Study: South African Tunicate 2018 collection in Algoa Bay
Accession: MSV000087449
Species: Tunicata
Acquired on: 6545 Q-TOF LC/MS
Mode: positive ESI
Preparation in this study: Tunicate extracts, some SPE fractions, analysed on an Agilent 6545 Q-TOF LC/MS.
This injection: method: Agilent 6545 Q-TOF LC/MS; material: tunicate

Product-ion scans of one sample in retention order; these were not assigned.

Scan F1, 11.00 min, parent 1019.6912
<peaks>
* mz:241.144 ab:3
* mz:335.227 ab:3
* mz:928.686 ab:1
* mz:983.153 ab:5
* mz:983.717 ab:7
* mz:985.715 ab:1
* mz:1019.693 ab:100
</peaks>

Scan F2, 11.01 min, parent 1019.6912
<peaks>
* mz:121.101 ab:9
* mz:209.078 ab:9
* mz:291.194 ab:7
* mz:671.478 ab:8
* mz:685.457 ab:14
* mz:709.468 ab:8
* mz:983.709 ab:47
* mz:984.713 ab:35
* mz:985.722 ab:12
* mz:1019.688 ab:100
</peaks>

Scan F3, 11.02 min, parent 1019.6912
<peaks>
* mz:246.140 ab:2
* mz:335.212 ab:3
* mz:632.495 ab:3
* mz:649.512 ab:2
* mz:671.472 ab:1
* mz:890.093 ab:6
* mz:983.724 ab:2
* mz:1017.047 ab:2
* mz:1017.630 ab:4
* mz:1019.688 ab:100
</peaks>

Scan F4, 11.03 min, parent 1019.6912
<peaks>
* mz:86.068 ab:8
* mz:671.486 ab:13
* mz:672.474 ab:6
* mz:685.464 ab:9
* mz:686.473 ab:4
* mz:983.715 ab:45
* mz:984.716 ab:24
* mz:985.715 ab:18
* mz:986.710 ab:7
* mz:1019.691 ab:100
</peaks>

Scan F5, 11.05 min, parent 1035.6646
<peaks>
* mz:131.071 ab:10
* mz:133.088 ab:17
* mz:151.115 ab:6
* mz:239.139 ab:13
* mz:305.192 ab:8
* mz:999.681 ab:21
* mz:1000.706 ab:10
* mz:1001.717 ab:10
* mz:1002.689 ab:6
* mz:1035.666 ab:100
</peaks>

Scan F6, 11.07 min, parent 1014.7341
<peaks>
* mz:108.084 ab:22
* mz:147.118 ab:22
* mz:183.137 ab:23
* mz:186.117 ab:23
* mz:277.217 ab:23
* mz:278.219 ab:21
* mz:629.467 ab:25
* mz:631.490 ab:21
* mz:649.502 ab:22
* mz:1014.736 ab:100
</peaks>

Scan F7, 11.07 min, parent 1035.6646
<peaks>
* mz:507.361 ab:19
* mz:723.440 ab:10
* mz:725.423 ab:7
* mz:748.551 ab:26
* mz:782.529 ab:17
* mz:999.696 ab:26
* mz:1001.301 ab:7
* mz:1001.703 ab:20
* mz:1002.723 ab:21
* mz:1035.670 ab:100
</peaks>

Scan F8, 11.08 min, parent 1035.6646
<peaks>
* mz:57.070 ab:100
* mz:98.983 ab:76
* mz:545.253 ab:62
* mz:683.447 ab:27
* mz:685.457 ab:52
* mz:999.676 ab:42
* mz:1001.704 ab:40
* mz:1002.729 ab:50
* mz:1003.731 ab:32
* mz:1035.669 ab:43
</peaks>

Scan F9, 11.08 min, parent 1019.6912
<peaks>
* mz:574.347 ab:2
* mz:577.682 ab:1
* mz:685.471 ab:1
* mz:896.002 ab:1
* mz:982.413 ab:1
* mz:983.699 ab:4
* mz:984.722 ab:3
* mz:992.611 ab:1
* mz:1019.689 ab:100
</peaks>

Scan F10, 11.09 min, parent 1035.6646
<peaks>
* mz:159.103 ab:4
* mz:351.260 ab:4
* mz:835.620 ab:3
* mz:944.715 ab:6
* mz:963.691 ab:3
* mz:999.685 ab:6
* mz:1000.685 ab:2
* mz:1000.883 ab:5
* mz:1035.665 ab:100
</peaks>

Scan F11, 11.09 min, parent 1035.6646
<peaks>
* mz:98.983 ab:32
* mz:125.000 ab:23
* mz:239.140 ab:12
* mz:452.203 ab:18
* mz:491.417 ab:16
* mz:577.006 ab:13
* mz:999.685 ab:37
* mz:1000.682 ab:13
* mz:1002.656 ab:16
* mz:1035.667 ab:100
</peaks>

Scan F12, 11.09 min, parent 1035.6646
<peaks>
* mz:71.087 ab:70
* mz:125.094 ab:98
* mz:213.113 ab:98
* mz:368.206 ab:47
* mz:675.514 ab:26
* mz:701.453 ab:76
* mz:817.539 ab:35
* mz:909.547 ab:100
* mz:1000.694 ab:51
* mz:1001.696 ab:44
</peaks>

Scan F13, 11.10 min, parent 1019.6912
<peaks>
* mz:95.087 ab:1
* mz:151.117 ab:2
* mz:295.225 ab:2
* mz:751.152 ab:3
* mz:898.677 ab:1
* mz:983.717 ab:3
* mz:984.713 ab:5
* mz:1019.691 ab:100
</peaks>

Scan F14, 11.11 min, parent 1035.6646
<peaks>
* mz:493.368 ab:10
* mz:494.286 ab:4
* mz:865.661 ab:2
* mz:882.572 ab:4
* mz:923.462 ab:4
* mz:1033.656 ab:9
* mz:1035.662 ab:100
</peaks>

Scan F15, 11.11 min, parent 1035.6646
<peaks>
* mz:69.043 ab:20
* mz:125.095 ab:19
* mz:180.171 ab:11
* mz:211.046 ab:13
* mz:456.064 ab:12
* mz:507.253 ab:12
* mz:527.263 ab:19
* mz:723.428 ab:11
* mz:999.687 ab:28
* mz:1035.665 ab:100
</peaks>

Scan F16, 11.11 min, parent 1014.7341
<peaks>
* mz:123.078 ab:49
* mz:213.162 ab:37
* mz:277.211 ab:39
* mz:314.193 ab:45
* mz:355.288 ab:53
* mz:545.317 ab:45
* mz:631.492 ab:100
* mz:668.468 ab:39
* mz:875.618 ab:38
* mz:1000.718 ab:50
</peaks>

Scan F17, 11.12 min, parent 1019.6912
<peaks>
* mz:97.100 ab:5
* mz:133.067 ab:2
* mz:375.253 ab:1
* mz:671.480 ab:4
* mz:701.500 ab:2
* mz:723.423 ab:2
* mz:821.588 ab:3
* mz:983.713 ab:3
* mz:984.712 ab:3
* mz:1019.691 ab:100
</peaks>

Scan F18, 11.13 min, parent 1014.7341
<peaks>
* mz:161.130 ab:37
* mz:263.234 ab:39
* mz:295.228 ab:23
* mz:391.255 ab:29
* mz:425.275 ab:22
* mz:525.322 ab:27
* mz:545.325 ab:21
* mz:657.506 ab:21
* mz:667.461 ab:29
* mz:1014.727 ab:100
</peaks>

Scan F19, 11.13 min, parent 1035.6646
<peaks>
* mz:413.097 ab:7
* mz:496.359 ab:1
* mz:624.170 ab:15
* mz:1019.682 ab:13
* mz:1021.731 ab:9
* mz:1035.662 ab:100
</peaks>

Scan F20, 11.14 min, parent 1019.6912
<peaks>
* mz:184.142 ab:2
* mz:205.080 ab:4
* mz:390.235 ab:1
* mz:685.464 ab:1
* mz:721.443 ab:5
* mz:870.542 ab:2
* mz:965.699 ab:1
* mz:983.709 ab:5
* mz:984.715 ab:8
* mz:1019.689 ab:100
</peaks>

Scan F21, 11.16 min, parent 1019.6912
<peaks>
* mz:59.049 ab:7
* mz:431.385 ab:7
* mz:569.415 ab:2
* mz:643.475 ab:1
* mz:671.490 ab:2
* mz:749.714 ab:6
* mz:905.557 ab:2
* mz:929.734 ab:5
* mz:983.721 ab:1
* mz:1019.690 ab:100
</peaks>

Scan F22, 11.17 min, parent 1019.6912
<peaks>
* mz:151.097 ab:10
* mz:320.264 ab:11
* mz:332.201 ab:6
* mz:373.189 ab:9
* mz:423.165 ab:8
* mz:671.481 ab:20
* mz:983.719 ab:37
* mz:984.716 ab:42
* mz:985.710 ab:13
* mz:1019.689 ab:100
</peaks>

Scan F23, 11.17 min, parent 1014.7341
<peaks>
* mz:147.114 ab:50
* mz:283.262 ab:49
* mz:333.243 ab:56
* mz:388.227 ab:61
* mz:489.358 ab:58
* mz:519.402 ab:48
* mz:555.384 ab:44
* mz:667.464 ab:73
* mz:907.701 ab:53
* mz:1014.733 ab:100
</peaks>

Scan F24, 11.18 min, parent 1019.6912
<peaks>
* mz:190.085 ab:12
* mz:197.115 ab:4
* mz:313.191 ab:12
* mz:335.216 ab:4
* mz:371.231 ab:6
* mz:450.411 ab:4
* mz:671.484 ab:16
* mz:984.766 ab:4
* mz:1003.912 ab:4
* mz:1019.693 ab:100
</peaks>

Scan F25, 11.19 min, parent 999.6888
<peaks>
* mz:71.084 ab:27
* mz:491.339 ab:3
* mz:686.480 ab:4
* mz:694.592 ab:9
* mz:702.454 ab:26
* mz:718.556 ab:12
* mz:814.565 ab:17
* mz:932.792 ab:8
* mz:964.750 ab:9
* mz:999.681 ab:100
</peaks>

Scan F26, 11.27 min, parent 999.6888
<peaks>
* mz:121.099 ab:57
* mz:277.217 ab:46
* mz:286.051 ab:26
* mz:657.443 ab:25
* mz:687.462 ab:19
* mz:689.488 ab:37
* mz:703.464 ab:24
* mz:859.526 ab:30
* mz:973.646 ab:21
* mz:999.697 ab:100
</peaks>

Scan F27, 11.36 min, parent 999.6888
<peaks>
* mz:999.688 ab:100
</peaks>

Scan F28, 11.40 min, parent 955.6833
<peaks>
* mz:77.039 ab:1
* mz:380.821 ab:1
* mz:603.463 ab:2
* mz:643.441 ab:1
* mz:909.649 ab:1
* mz:955.682 ab:100
</peaks>

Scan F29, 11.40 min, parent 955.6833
<peaks>
* mz:69.069 ab:4
* mz:335.222 ab:6
* mz:349.199 ab:10
* mz:350.199 ab:3
* mz:629.474 ab:3
* mz:643.451 ab:7
* mz:699.439 ab:6
* mz:700.440 ab:3
* mz:781.398 ab:4
* mz:955.683 ab:100
</peaks>

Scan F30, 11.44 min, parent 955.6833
<peaks>
* mz:115.073 ab:3
* mz:284.271 ab:3
* mz:629.460 ab:1
* mz:699.436 ab:1
* mz:736.399 ab:1
* mz:873.583 ab:1
* mz:902.609 ab:1
* mz:955.684 ab:100
</peaks>

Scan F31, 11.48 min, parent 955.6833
<peaks>
* mz:59.049 ab:3
* mz:141.127 ab:1
* mz:349.201 ab:1
* mz:441.292 ab:1
* mz:599.393 ab:1
* mz:687.375 ab:1
* mz:874.333 ab:2
* mz:941.758 ab:1
* mz:953.567 ab:1
* mz:955.684 ab:100
</peaks>

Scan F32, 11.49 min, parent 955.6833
<peaks>
* mz:110.103 ab:2
* mz:335.210 ab:2
* mz:628.931 ab:1
* mz:629.467 ab:3
* mz:643.449 ab:3
* mz:676.429 ab:1
* mz:699.450 ab:2
* mz:803.619 ab:1
* mz:843.437 ab:1
* mz:955.683 ab:100
</peaks>

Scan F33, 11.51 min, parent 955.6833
<peaks>
* mz:55.053 ab:2
* mz:98.103 ab:2
* mz:123.081 ab:3
* mz:349.198 ab:12
* mz:390.229 ab:3
* mz:629.470 ab:3
* mz:643.453 ab:6
* mz:699.446 ab:8
* mz:700.447 ab:4
* mz:955.682 ab:100
</peaks>

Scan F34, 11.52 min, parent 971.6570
<peaks>
* mz:346.104 ab:2
* mz:640.455 ab:2
* mz:671.489 ab:1
* mz:687.542 ab:2
* mz:702.499 ab:1
* mz:730.496 ab:2
* mz:971.655 ab:100
</peaks>

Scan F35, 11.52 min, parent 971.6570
<peaks>
* mz:167.141 ab:7
* mz:365.269 ab:4
* mz:451.253 ab:4
* mz:600.284 ab:5
* mz:619.437 ab:7
* mz:634.587 ab:3
* mz:655.406 ab:6
* mz:661.440 ab:6
* mz:717.482 ab:3
* mz:971.655 ab:100
</peaks>

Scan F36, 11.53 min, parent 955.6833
<peaks>
* mz:335.218 ab:5
* mz:349.196 ab:12
* mz:350.201 ab:4
* mz:629.478 ab:3
* mz:630.480 ab:2
* mz:644.453 ab:5
* mz:699.440 ab:6
* mz:700.447 ab:4
* mz:886.596 ab:2
* mz:955.684 ab:100
</peaks>

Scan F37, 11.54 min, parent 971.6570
<peaks>
* mz:167.177 ab:10
* mz:327.199 ab:4
* mz:494.939 ab:3
* mz:517.427 ab:2
* mz:519.326 ab:3
* mz:630.491 ab:5
* mz:660.433 ab:4
* mz:715.419 ab:8
* mz:957.075 ab:3
* mz:971.657 ab:100
</peaks>

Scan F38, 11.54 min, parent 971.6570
<peaks>
* mz:89.059 ab:12
* mz:111.079 ab:7
* mz:258.223 ab:4
* mz:376.237 ab:5
* mz:570.461 ab:2
* mz:647.456 ab:4
* mz:663.480 ab:2
* mz:890.485 ab:1
* mz:911.547 ab:2
* mz:971.654 ab:100
</peaks>

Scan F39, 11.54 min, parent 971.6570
<peaks>
* mz:133.100 ab:100
* mz:153.130 ab:63
* mz:155.105 ab:87
* mz:175.110 ab:34
* mz:199.142 ab:69
* mz:233.133 ab:41
* mz:335.212 ab:81
* mz:670.534 ab:8
* mz:671.500 ab:8
* mz:834.618 ab:35
</peaks>

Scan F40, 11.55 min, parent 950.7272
<peaks>
* mz:69.068 ab:28
* mz:113.058 ab:26
* mz:113.095 ab:29
* mz:147.117 ab:32
* mz:214.130 ab:34
* mz:309.157 ab:29
* mz:313.274 ab:28
* mz:482.391 ab:26
* mz:603.454 ab:35
* mz:950.724 ab:100
</peaks>

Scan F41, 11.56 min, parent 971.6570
<peaks>
* mz:479.815 ab:1
* mz:533.481 ab:2
* mz:829.618 ab:6
* mz:844.193 ab:4
* mz:903.770 ab:2
* mz:939.658 ab:2
* mz:968.724 ab:1
* mz:971.657 ab:100
</peaks>

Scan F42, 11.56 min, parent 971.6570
<peaks>
* mz:327.289 ab:12
* mz:365.164 ab:5
* mz:381.223 ab:7
* mz:387.111 ab:3
* mz:480.456 ab:5
* mz:507.357 ab:16
* mz:648.423 ab:7
* mz:695.434 ab:6
* mz:928.584 ab:4
* mz:971.658 ab:100
</peaks>

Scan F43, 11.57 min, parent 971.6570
<peaks>
* mz:135.116 ab:8
* mz:163.140 ab:9
* mz:324.138 ab:6
* mz:581.482 ab:8
* mz:633.497 ab:13
* mz:671.488 ab:7
* mz:928.602 ab:7
* mz:935.725 ab:6
* mz:957.096 ab:9
* mz:971.656 ab:100
</peaks>

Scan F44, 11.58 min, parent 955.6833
<peaks>
* mz:60.052 ab:3
* mz:117.091 ab:2
* mz:268.212 ab:2
* mz:379.297 ab:3
* mz:503.337 ab:2
* mz:506.436 ab:3
* mz:579.529 ab:5
* mz:800.599 ab:2
* mz:944.237 ab:3
* mz:955.683 ab:100
</peaks>

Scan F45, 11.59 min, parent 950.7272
<peaks>
* mz:79.053 ab:84
* mz:141.126 ab:78
* mz:273.184 ab:66
* mz:295.228 ab:100
* mz:310.209 ab:89
* mz:313.273 ab:73
* mz:491.402 ab:71
* mz:560.349 ab:63
* mz:589.478 ab:71
* mz:950.729 ab:83
</peaks>

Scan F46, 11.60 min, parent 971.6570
<peaks>
* mz:241.041 ab:8
* mz:242.149 ab:5
* mz:267.263 ab:7
* mz:333.201 ab:15
* mz:335.218 ab:13
* mz:492.211 ab:10
* mz:600.258 ab:41
* mz:657.460 ab:17
* mz:811.081 ab:7
* mz:971.652 ab:100
</peaks>

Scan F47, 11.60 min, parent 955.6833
<peaks>
* mz:69.033 ab:5
* mz:177.147 ab:6
* mz:241.144 ab:8
* mz:349.255 ab:5
* mz:351.255 ab:5
* mz:552.400 ab:6
* mz:659.199 ab:6
* mz:699.434 ab:10
* mz:939.872 ab:6
* mz:955.684 ab:100
</peaks>

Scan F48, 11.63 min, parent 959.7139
<peaks>
* mz:183.140 ab:3
* mz:355.290 ab:9
* mz:444.326 ab:14
* mz:542.472 ab:8
* mz:577.551 ab:6
* mz:659.565 ab:2
* mz:895.566 ab:4
* mz:924.751 ab:5
* mz:946.636 ab:3
* mz:959.713 ab:100
</peaks>

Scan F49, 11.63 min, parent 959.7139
<peaks>
* mz:259.202 ab:9
* mz:335.218 ab:22
* mz:336.224 ab:12
* mz:339.188 ab:11
* mz:375.252 ab:8
* mz:413.302 ab:16
* mz:629.470 ab:15
* mz:703.479 ab:16
* mz:704.957 ab:11
* mz:959.716 ab:100
</peaks>

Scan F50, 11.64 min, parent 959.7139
<peaks>
* mz:79.051 ab:35
* mz:119.105 ab:37
* mz:335.219 ab:100
* mz:337.222 ab:37
* mz:629.474 ab:54
* mz:630.478 ab:83
* mz:647.480 ab:74
* mz:703.471 ab:98
* mz:843.495 ab:37
* mz:959.716 ab:49
</peaks>

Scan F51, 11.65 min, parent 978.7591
<peaks>
* mz:123.080 ab:83
* mz:125.094 ab:55
* mz:149.131 ab:52
* mz:161.100 ab:67
* mz:207.169 ab:64
* mz:273.188 ab:53
* mz:493.382 ab:71
* mz:631.493 ab:65
* mz:635.536 ab:53
* mz:978.763 ab:100
</peaks>

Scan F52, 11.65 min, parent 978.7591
<peaks>
* mz:67.055 ab:71
* mz:71.086 ab:77
* mz:81.068 ab:100
* mz:111.116 ab:81
* mz:135.081 ab:82
* mz:141.124 ab:84
* mz:179.141 ab:78
* mz:213.162 ab:66
* mz:219.135 ab:67
* mz:221.153 ab:84
</peaks>

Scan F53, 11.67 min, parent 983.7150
<peaks>
* mz:131.084 ab:6
* mz:215.177 ab:6
* mz:343.004 ab:7
* mz:349.200 ab:7
* mz:539.392 ab:6
* mz:658.513 ab:6
* mz:671.488 ab:15
* mz:685.461 ab:22
* mz:689.486 ab:7
* mz:983.713 ab:100
</peaks>

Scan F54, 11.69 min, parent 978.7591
<peaks>
* mz:83.083 ab:51
* mz:125.094 ab:32
* mz:135.119 ab:35
* mz:137.132 ab:58
* mz:237.147 ab:47
* mz:264.239 ab:43
* mz:635.523 ab:48
* mz:645.470 ab:100
* mz:663.486 ab:38
* mz:978.755 ab:52
</peaks>

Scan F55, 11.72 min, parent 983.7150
<peaks>
* mz:333.242 ab:3
* mz:370.267 ab:4
* mz:372.095 ab:3
* mz:374.096 ab:6
* mz:467.421 ab:2
* mz:519.138 ab:2
* mz:633.491 ab:3
* mz:650.507 ab:3
* mz:870.627 ab:2
* mz:983.714 ab:100
</peaks>

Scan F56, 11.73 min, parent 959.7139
<peaks>
* mz:297.184 ab:4
* mz:575.437 ab:5
* mz:613.432 ab:3
* mz:617.509 ab:1
* mz:629.476 ab:3
* mz:664.482 ab:2
* mz:695.353 ab:3
* mz:704.471 ab:3
* mz:758.557 ab:2
* mz:959.714 ab:100
</peaks>

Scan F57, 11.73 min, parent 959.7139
<peaks>
* mz:71.084 ab:14
* mz:81.032 ab:12
* mz:323.226 ab:5
* mz:335.218 ab:6
* mz:354.231 ab:9
* mz:629.467 ab:5
* mz:647.472 ab:5
* mz:703.482 ab:10
* mz:867.585 ab:6
* mz:959.716 ab:100
</peaks>

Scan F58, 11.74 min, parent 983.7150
<peaks>
* mz:217.195 ab:2
* mz:256.969 ab:2
* mz:278.219 ab:4
* mz:302.059 ab:5
* mz:371.099 ab:2
* mz:635.529 ab:2
* mz:686.462 ab:2
* mz:701.551 ab:3
* mz:800.864 ab:2
* mz:983.714 ab:100
</peaks>

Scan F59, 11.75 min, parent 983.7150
<peaks>
* mz:321.235 ab:12
* mz:349.198 ab:9
* mz:391.258 ab:4
* mz:430.081 ab:5
* mz:658.504 ab:5
* mz:671.479 ab:13
* mz:672.491 ab:4
* mz:685.464 ab:35
* mz:751.500 ab:6
* mz:983.713 ab:100
</peaks>

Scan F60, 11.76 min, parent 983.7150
<peaks>
* mz:81.069 ab:6
* mz:162.138 ab:5
* mz:321.238 ab:4
* mz:349.199 ab:10
* mz:430.084 ab:5
* mz:432.088 ab:6
* mz:657.499 ab:5
* mz:671.481 ab:11
* mz:685.463 ab:8
* mz:983.713 ab:100
</peaks>

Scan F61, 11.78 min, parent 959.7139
<peaks>
* mz:353.230 ab:2
* mz:627.442 ab:4
* mz:630.466 ab:3
* mz:703.474 ab:5
* mz:815.470 ab:1
* mz:823.708 ab:5
* mz:893.653 ab:12
* mz:959.714 ab:100
</peaks>

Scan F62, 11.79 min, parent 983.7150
<peaks>
* mz:168.145 ab:7
* mz:281.054 ab:3
* mz:355.284 ab:4
* mz:375.085 ab:4
* mz:537.377 ab:10
* mz:618.522 ab:6
* mz:632.504 ab:5
* mz:774.070 ab:5
* mz:931.738 ab:3
* mz:983.716 ab:100
</peaks>

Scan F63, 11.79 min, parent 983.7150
<peaks>
* mz:73.048 ab:16
* mz:99.045 ab:8
* mz:115.075 ab:11
* mz:161.131 ab:8
* mz:223.063 ab:7
* mz:349.199 ab:11
* mz:671.476 ab:6
* mz:685.464 ab:8
* mz:689.482 ab:9
* mz:983.712 ab:100
</peaks>

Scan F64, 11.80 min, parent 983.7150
<peaks>
* mz:109.103 ab:7
* mz:341.018 ab:2
* mz:342.099 ab:7
* mz:371.096 ab:2
* mz:635.531 ab:2
* mz:685.459 ab:8
* mz:862.148 ab:2
* mz:877.181 ab:3
* mz:878.173 ab:3
* mz:983.717 ab:100
</peaks>

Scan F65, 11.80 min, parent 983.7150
<peaks>
* mz:125.125 ab:6
* mz:339.249 ab:8
* mz:348.323 ab:8
* mz:349.194 ab:15
* mz:355.068 ab:6
* mz:658.504 ab:8
* mz:671.489 ab:17
* mz:685.464 ab:15
* mz:686.468 ab:6
* mz:983.711 ab:100
</peaks>

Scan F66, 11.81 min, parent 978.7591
<peaks>
* mz:71.084 ab:45
* mz:126.101 ab:48
* mz:273.187 ab:31
* mz:281.244 ab:39
* mz:337.269 ab:32
* mz:476.329 ab:34
* mz:491.383 ab:47
* mz:506.358 ab:30
* mz:587.424 ab:47
* mz:978.760 ab:100
</peaks>

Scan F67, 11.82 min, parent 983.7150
<peaks>
* mz:73.047 ab:4
* mz:132.088 ab:8
* mz:224.060 ab:4
* mz:295.222 ab:4
* mz:372.102 ab:7
* mz:428.212 ab:4
* mz:565.067 ab:18
* mz:657.505 ab:7
* mz:685.462 ab:5
* mz:983.715 ab:100
</peaks>

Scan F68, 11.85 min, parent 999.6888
<peaks>
* mz:394.227 ab:18
* mz:519.410 ab:11
* mz:677.537 ab:13
* mz:707.518 ab:13
* mz:801.577 ab:27
* mz:865.304 ab:3
* mz:969.667 ab:8
* mz:999.681 ab:100
</peaks>

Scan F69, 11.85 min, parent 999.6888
<peaks>
* mz:137.095 ab:74
* mz:204.064 ab:62
* mz:266.142 ab:29
* mz:284.265 ab:44
* mz:287.236 ab:58
* mz:351.090 ab:37
* mz:561.387 ab:30
* mz:623.370 ab:95
* mz:893.579 ab:34
* mz:999.692 ab:100
</peaks>

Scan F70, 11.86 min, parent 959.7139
<peaks>
* mz:168.108 ab:7
* mz:311.258 ab:7
* mz:353.231 ab:6
* mz:423.409 ab:6
* mz:593.454 ab:8
* mz:619.450 ab:6
* mz:647.480 ab:6
* mz:704.481 ab:5
* mz:893.622 ab:6
* mz:959.717 ab:100
</peaks>

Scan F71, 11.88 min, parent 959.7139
<peaks>
* mz:442.292 ab:5
* mz:442.431 ab:5
* mz:499.135 ab:6
* mz:571.373 ab:9
* mz:629.465 ab:4
* mz:643.466 ab:3
* mz:703.463 ab:9
* mz:797.616 ab:4
* mz:944.650 ab:6
* mz:959.715 ab:100
</peaks>

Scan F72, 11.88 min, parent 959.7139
<peaks>
* mz:59.049 ab:6
* mz:255.139 ab:9
* mz:351.252 ab:7
* mz:575.500 ab:7
* mz:623.361 ab:6
* mz:629.483 ab:10
* mz:643.441 ab:10
* mz:703.476 ab:21
* mz:906.686 ab:6
* mz:959.717 ab:100
</peaks>

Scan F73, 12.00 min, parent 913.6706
<peaks>
* mz:557.408 ab:16
* mz:606.531 ab:7
* mz:617.379 ab:10
* mz:759.499 ab:3
* mz:759.677 ab:4
* mz:827.345 ab:4
* mz:897.709 ab:5
* mz:913.672 ab:100
</peaks>

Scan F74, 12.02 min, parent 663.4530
<peaks>
* mz:57.070 ab:20
* mz:181.082 ab:20
* mz:383.141 ab:37
* mz:439.206 ab:59
* mz:440.207 ab:25
* mz:495.265 ab:100
* mz:496.269 ab:15
* mz:497.274 ab:13
* mz:551.319 ab:7
* mz:552.331 ab:8
</peaks>

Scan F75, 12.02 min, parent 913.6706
<peaks>
* mz:57.069 ab:22
* mz:83.084 ab:29
* mz:95.084 ab:43
* mz:563.538 ab:30
* mz:597.477 ab:43
* mz:611.057 ab:34
* mz:611.361 ab:25
* mz:851.732 ab:25
* mz:884.608 ab:52
* mz:913.673 ab:100
</peaks>

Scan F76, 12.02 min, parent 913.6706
<peaks>
* mz:107.084 ab:31
* mz:336.220 ab:44
* mz:564.504 ab:20
* mz:601.449 ab:8
* mz:633.439 ab:22
* mz:671.488 ab:10
* mz:878.674 ab:38
* mz:913.667 ab:100
</peaks>

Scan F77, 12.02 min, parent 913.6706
<peaks>
* mz:69.070 ab:100
* mz:70.063 ab:52
* mz:81.068 ab:65
* mz:117.089 ab:54
* mz:124.117 ab:57
* mz:227.144 ab:62
* mz:274.176 ab:70
* mz:601.436 ab:85
* mz:603.446 ab:68
* mz:685.461 ab:79
</peaks>

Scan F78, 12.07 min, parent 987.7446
<peaks>
* mz:64.020 ab:12
* mz:373.096 ab:3
* mz:662.451 ab:6
* mz:689.490 ab:4
* mz:690.349 ab:6
* mz:846.590 ab:10
* mz:938.699 ab:6
* mz:943.150 ab:10
* mz:987.741 ab:100
</peaks>

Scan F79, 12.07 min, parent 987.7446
<peaks>
* mz:55.054 ab:69
* mz:98.982 ab:39
* mz:163.109 ab:38
* mz:242.029 ab:37
* mz:542.327 ab:62
* mz:629.466 ab:32
* mz:689.493 ab:79
* mz:690.497 ab:100
* mz:901.581 ab:36
* mz:987.746 ab:94
</peaks>

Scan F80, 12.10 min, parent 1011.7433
<peaks>
* mz:237.076 ab:16
* mz:267.996 ab:10
* mz:291.195 ab:16
* mz:341.014 ab:11
* mz:355.068 ab:17
* mz:431.086 ab:11
* mz:535.494 ab:9
* mz:699.513 ab:17
* mz:940.019 ab:16
* mz:1011.751 ab:100
</peaks>

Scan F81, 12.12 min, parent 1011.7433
<peaks>
* mz:211.168 ab:6
* mz:319.255 ab:4
* mz:355.068 ab:2
* mz:371.120 ab:4
* mz:372.101 ab:11
* mz:503.105 ab:4
* mz:668.167 ab:6
* mz:753.096 ab:5
* mz:978.755 ab:4
* mz:1011.743 ab:100
</peaks>

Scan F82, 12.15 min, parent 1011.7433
<peaks>
* mz:273.187 ab:9
* mz:335.214 ab:23
* mz:445.117 ab:11
* mz:446.122 ab:9
* mz:503.109 ab:16
* mz:667.464 ab:10
* mz:669.482 ab:20
* mz:711.471 ab:27
* mz:840.562 ab:17
* mz:1011.746 ab:100
</peaks>

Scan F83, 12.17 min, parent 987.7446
<peaks>
* mz:569.427 ab:2
* mz:625.315 ab:13
* mz:689.500 ab:2
* mz:872.101 ab:12
* mz:969.739 ab:11
* mz:987.747 ab:100
</peaks>

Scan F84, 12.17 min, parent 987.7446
<peaks>
* mz:73.066 ab:17
* mz:242.026 ab:18
* mz:326.119 ab:11
* mz:375.217 ab:12
* mz:472.351 ab:15
* mz:519.331 ab:7
* mz:636.270 ab:11
* mz:689.491 ab:15
* mz:953.701 ab:10
* mz:987.745 ab:100
</peaks>

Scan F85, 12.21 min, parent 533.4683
<peaks>
* mz:57.069 ab:100
* mz:80.974 ab:18
* mz:81.069 ab:27
* mz:83.083 ab:32
* mz:85.100 ab:22
* mz:98.984 ab:100
* mz:107.082 ab:27
* mz:282.274 ab:8
* mz:322.252 ab:14
* mz:350.287 ab:11
</peaks>

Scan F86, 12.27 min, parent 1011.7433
<peaks>
* mz:113.095 ab:19
* mz:187.111 ab:18
* mz:355.062 ab:43
* mz:665.441 ab:13
* mz:742.559 ab:21
* mz:941.705 ab:32
* mz:942.699 ab:16
* mz:978.768 ab:30
* mz:979.690 ab:18
* mz:1011.744 ab:100
</peaks>

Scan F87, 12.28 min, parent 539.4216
<peaks>
* mz:85.102 ab:15
* mz:175.015 ab:100
* mz:176.017 ab:20
* mz:293.190 ab:7
* mz:300.273 ab:14
* mz:327.200 ab:4
* mz:328.206 ab:3
* mz:475.382 ab:8
* mz:523.410 ab:3
</peaks>

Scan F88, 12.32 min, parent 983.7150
<peaks>
* mz:99.079 ab:11
* mz:115.075 ab:5
* mz:161.131 ab:5
* mz:355.070 ab:4
* mz:442.329 ab:5
* mz:498.363 ab:5
* mz:697.057 ab:5
* mz:842.568 ab:5
* mz:968.716 ab:12
* mz:983.714 ab:100
</peaks>

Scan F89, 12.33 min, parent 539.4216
<peaks>
* mz:64.992 ab:4
* mz:71.087 ab:6
* mz:77.038 ab:40
* mz:85.100 ab:7
* mz:89.059 ab:8
* mz:175.013 ab:100
* mz:200.119 ab:9
* mz:256.268 ab:12
</peaks>

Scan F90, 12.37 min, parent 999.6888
<peaks>
* mz:139.111 ab:7
* mz:449.125 ab:6
* mz:551.518 ab:2
* mz:904.677 ab:8
* mz:956.778 ab:3
* mz:966.779 ab:2
* mz:999.685 ab:100
</peaks>

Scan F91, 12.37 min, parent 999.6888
<peaks>
* mz:122.104 ab:100
* mz:156.111 ab:73
* mz:391.239 ab:77
* mz:536.435 ab:65
* mz:618.391 ab:59
* mz:625.505 ab:56
* mz:671.483 ab:86
* mz:885.693 ab:71
* mz:973.746 ab:88
* mz:999.685 ab:49
</peaks>

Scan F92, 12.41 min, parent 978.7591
<peaks>
* mz:60.055 ab:58
* mz:69.069 ab:79
* mz:79.055 ab:89
* mz:93.068 ab:80
* mz:105.069 ab:100
* mz:107.083 ab:65
* mz:147.115 ab:67
* mz:153.088 ab:62
* mz:199.146 ab:66
* mz:205.122 ab:56
</peaks>

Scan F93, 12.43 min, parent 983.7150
<peaks>
* mz:59.049 ab:9
* mz:117.089 ab:5
* mz:298.725 ab:9
* mz:335.215 ab:5
* mz:372.098 ab:9
* mz:406.287 ab:5
* mz:519.131 ab:5
* mz:573.399 ab:9
* mz:877.727 ab:5
* mz:983.715 ab:100
</peaks>

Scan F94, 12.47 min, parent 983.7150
<peaks>
* mz:59.049 ab:5
* mz:172.952 ab:4
* mz:371.106 ab:7
* mz:389.268 ab:6
* mz:440.319 ab:5
* mz:719.474 ab:4
* mz:895.713 ab:6
* mz:921.680 ab:4
* mz:955.584 ab:5
* mz:983.714 ab:100
</peaks>

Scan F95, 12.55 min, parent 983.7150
<peaks>
* mz:57.034 ab:12
* mz:99.079 ab:7
* mz:201.147 ab:6
* mz:291.213 ab:5
* mz:328.243 ab:4
* mz:385.785 ab:8
* mz:615.441 ab:4
* mz:790.583 ab:6
* mz:977.199 ab:4
* mz:983.713 ab:100
</peaks>

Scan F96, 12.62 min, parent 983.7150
<peaks>
* mz:59.052 ab:8
* mz:117.091 ab:8
* mz:302.708 ab:7
* mz:328.751 ab:13
* mz:349.264 ab:8
* mz:349.758 ab:11
* mz:417.274 ab:9
* mz:573.485 ab:7
* mz:736.050 ab:11
* mz:983.714 ab:100
</peaks>

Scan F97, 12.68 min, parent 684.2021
<peaks>
* mz:295.101 ab:15
* mz:341.018 ab:35
* mz:342.015 ab:15
* mz:355.070 ab:68
* mz:357.067 ab:17
* mz:429.086 ab:100
* mz:430.090 ab:28
* mz:431.086 ab:30
* mz:432.086 ab:16
* mz:684.202 ab:23
</peaks>

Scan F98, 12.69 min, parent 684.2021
<peaks>
* mz:73.046 ab:100
* mz:147.066 ab:26
* mz:207.030 ab:23
* mz:221.084 ab:33
* mz:266.998 ab:13
* mz:281.050 ab:23
* mz:341.017 ab:47
* mz:342.017 ab:21
* mz:343.018 ab:11
* mz:355.069 ab:10
</peaks>

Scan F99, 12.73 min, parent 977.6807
<peaks>
* mz:125.097 ab:4
* mz:335.220 ab:3
* mz:564.447 ab:2
* mz:601.375 ab:2
* mz:692.489 ab:7
* mz:723.422 ab:2
* mz:827.597 ab:4
* mz:941.700 ab:12
* mz:942.711 ab:6
* mz:977.682 ab:100
</peaks>

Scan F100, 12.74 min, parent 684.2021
<peaks>
* mz:73.046 ab:100
* mz:147.065 ab:48
* mz:207.032 ab:32
* mz:221.085 ab:37
* mz:266.999 ab:27
* mz:281.050 ab:14
* mz:341.017 ab:64
* mz:342.019 ab:27
* mz:343.016 ab:11
* mz:355.070 ab:23
</peaks>
